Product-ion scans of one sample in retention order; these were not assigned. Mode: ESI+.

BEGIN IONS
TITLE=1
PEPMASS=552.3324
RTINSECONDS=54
172.133 6
210.082 12
216.099 5
228.092 14
246.103 5
363.196 45
364.198 12
381.207 100
382.209 24
399.216 25
400.226 6
END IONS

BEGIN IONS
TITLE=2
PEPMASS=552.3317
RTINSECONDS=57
172.132 12
210.081 14
228.090 10
363.196 43
364.193 12
381.207 100
382.206 17
383.203 6
399.217 28
END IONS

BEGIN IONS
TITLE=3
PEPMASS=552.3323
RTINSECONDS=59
172.132 11
210.081 17
216.097 4
228.090 8
246.099 6
363.195 30
364.195 10
381.207 100
382.211 15
399.215 28
400.222 11
END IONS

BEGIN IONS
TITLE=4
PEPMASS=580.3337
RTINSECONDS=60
194.120 6
216.098 100
217.100 12
256.089 10
409.205 57
410.209 16
END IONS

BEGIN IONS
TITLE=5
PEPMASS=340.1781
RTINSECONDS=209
84.080 54
120.082 58
129.102 88
196.089 56
294.142 67
323.119 74
340.175 100
END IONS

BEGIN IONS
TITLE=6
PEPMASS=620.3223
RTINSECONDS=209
129.101 6
289.944 6
331.953 10
351.961 7
393.972 20
413.977 12
415.971 12
455.988 19
457.984 7
475.994 21
477.990 37
540.007 100
541.009 10
558.020 31
END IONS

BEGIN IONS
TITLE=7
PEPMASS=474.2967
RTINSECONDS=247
124.114 4
168.101 16
287.147 4
313.191 15
331.202 87
332.205 22
347.164 5
349.214 14
350.218 4
456.286 7
472.239 4
474.297 100
END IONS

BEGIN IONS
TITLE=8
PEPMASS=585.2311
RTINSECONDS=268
101.073 28
110.069 30
129.102 78
156.009 78
197.130 35
295.096 37
323.091 37
408.192 25
414.183 47
430.176 100
456.148 47
558.017 59
583.292 29
585.232 59
END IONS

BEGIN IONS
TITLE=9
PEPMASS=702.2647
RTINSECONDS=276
120.079 3
129.103 5
173.128 3
272.124 3
392.203 3
495.205 2
546.223 3
572.201 3
586.222 5
593.330 3
612.212 4
613.239 2
644.016 5
702.266 100
END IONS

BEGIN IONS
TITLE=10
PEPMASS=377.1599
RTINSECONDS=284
98.006 100
107.049 14
120.083 6
138.037 14
155.028 60
156.047 16
169.078 8
187.091 15
195.058 9
204.048 6
213.069 16
266.154 21
267.157 9
284.145 14
END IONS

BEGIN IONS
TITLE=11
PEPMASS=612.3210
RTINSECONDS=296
162.111 4
311.177 5
312.175 5
317.150 36
318.148 7
331.167 24
332.166 5
484.243 100
485.250 42
486.252 10
609.327 9
610.328 8
END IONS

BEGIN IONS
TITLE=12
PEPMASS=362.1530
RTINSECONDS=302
70.995 8
98.006 100
117.069 11
120.080 20
131.082 6
138.036 56
156.047 11
181.042 21
199.052 12
250.159 97
251.162 14
268.169 25
269.171 6
285.195 6
END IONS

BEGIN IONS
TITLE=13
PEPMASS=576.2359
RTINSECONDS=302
138.037 6
140.053 48
171.095 53
195.058 11
197.074 100
250.159 51
266.131 11
268.148 94
269.151 7
285.195 39
296.142 29
375.205 10
392.232 9
410.242 20
END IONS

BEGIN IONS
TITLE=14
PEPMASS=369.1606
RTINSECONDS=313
98.006 42
126.037 7
156.047 100
157.050 8
187.090 16
213.069 29
250.159 21
268.169 5
284.142 5
END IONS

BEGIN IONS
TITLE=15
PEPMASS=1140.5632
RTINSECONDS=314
392.200 4
468.249 19
469.251 6
591.316 5
593.332 59
594.335 22
595.340 5
684.376 4
748.337 8
804.395 3
984.523 9
985.527 6
1138.549 5
1140.563 100
END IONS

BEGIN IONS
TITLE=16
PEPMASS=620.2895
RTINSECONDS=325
167.118 62
195.112 21
264.116 11
331.955 9
351.960 9
393.970 20
413.977 13
415.974 15
455.987 22
475.996 19
477.988 34
540.005 100
541.007 10
558.015 33
END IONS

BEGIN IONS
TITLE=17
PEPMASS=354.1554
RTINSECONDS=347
70.995 6
98.006 59
99.008 6
117.066 5
124.076 7
126.037 100
127.037 7
129.070 6
157.080 15
181.096 6
183.058 23
250.162 14
254.133 6
268.169 5
END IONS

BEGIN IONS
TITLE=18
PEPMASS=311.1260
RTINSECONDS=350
121.029 6
122.036 7
137.059 61
138.064 19
139.065 7
142.938 100
268.273 6
311.128 20
END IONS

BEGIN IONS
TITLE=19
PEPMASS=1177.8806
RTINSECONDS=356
339.267 6
357.278 100
358.282 26
375.289 17
376.291 4
785.589 11
786.592 6
END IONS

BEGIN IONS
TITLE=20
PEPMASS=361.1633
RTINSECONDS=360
98.006 42
117.070 6
140.053 100
141.056 9
142.049 4
171.095 18
197.074 38
198.077 4
250.159 22
251.162 4
268.149 10
END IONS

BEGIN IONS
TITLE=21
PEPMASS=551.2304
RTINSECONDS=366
69.034 11
147.082 12
156.008 36
202.161 12
213.954 13
249.186 33
269.992 13
392.198 20
393.201 11
423.191 21
424.202 11
435.183 18
484.237 20
551.227 100
END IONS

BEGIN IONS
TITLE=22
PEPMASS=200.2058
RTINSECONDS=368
74.063 8
88.078 12
97.109 3
102.097 14
200.206 100
END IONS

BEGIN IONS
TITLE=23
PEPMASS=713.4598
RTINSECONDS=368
133.089 1
713.460 100
END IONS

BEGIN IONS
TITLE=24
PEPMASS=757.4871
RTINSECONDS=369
89.061 1
133.088 1
177.116 1
720.440 1
757.487 100
END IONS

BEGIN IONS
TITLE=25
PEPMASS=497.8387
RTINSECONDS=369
87.048 16
89.064 88
133.092 100
144.084 21
147.087 59
177.120 45
191.115 27
305.170 30
349.198 38
393.226 39
437.255 56
451.250 22
481.284 58
495.277 45
END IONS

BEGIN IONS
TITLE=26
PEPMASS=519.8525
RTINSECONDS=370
89.064 67
133.092 100
144.083 20
147.087 30
166.097 16
177.119 44
191.115 15
305.170 18
349.199 26
393.227 29
437.253 38
451.251 16
481.283 50
495.280 22
END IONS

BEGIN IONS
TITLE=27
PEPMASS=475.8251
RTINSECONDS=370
89.064 99
133.093 100
147.087 58
173.104 28
177.119 34
191.115 33
261.143 22
305.169 36
337.288 44
349.197 36
393.226 39
437.256 78
451.249 27
465.266 22
END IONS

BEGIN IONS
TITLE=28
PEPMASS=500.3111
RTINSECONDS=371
89.063 12
133.090 10
144.081 4
147.084 6
177.117 5
305.168 4
313.282 6
349.195 4
393.222 6
437.246 8
457.245 3
481.276 9
495.271 6
500.309 100
END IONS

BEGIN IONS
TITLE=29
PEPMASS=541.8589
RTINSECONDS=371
89.062 58
133.090 100
144.081 22
147.085 22
166.095 19
177.118 43
309.267 18
349.195 16
393.222 18
437.247 23
481.275 38
495.270 16
525.304 47
539.298 22
END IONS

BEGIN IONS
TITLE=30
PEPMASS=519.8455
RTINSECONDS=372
89.063 53
133.089 61
144.080 12
147.085 24
173.102 12
177.117 30
184.079 100
305.167 16
349.192 14
393.219 19
437.248 21
481.275 34
495.269 12
517.321 10
END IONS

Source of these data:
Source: Homo sapiens
Instrument: maXis
Preparation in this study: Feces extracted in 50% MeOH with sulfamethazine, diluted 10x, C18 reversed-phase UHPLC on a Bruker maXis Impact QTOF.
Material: feces
Clinical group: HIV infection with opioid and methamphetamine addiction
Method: C18 RP-UHPLC, Bruker maXis Impact
Treatment: with buffer
Extract: 50% methanol
Project: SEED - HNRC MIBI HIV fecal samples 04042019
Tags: CMI, SEED, HIV, fecal, Human
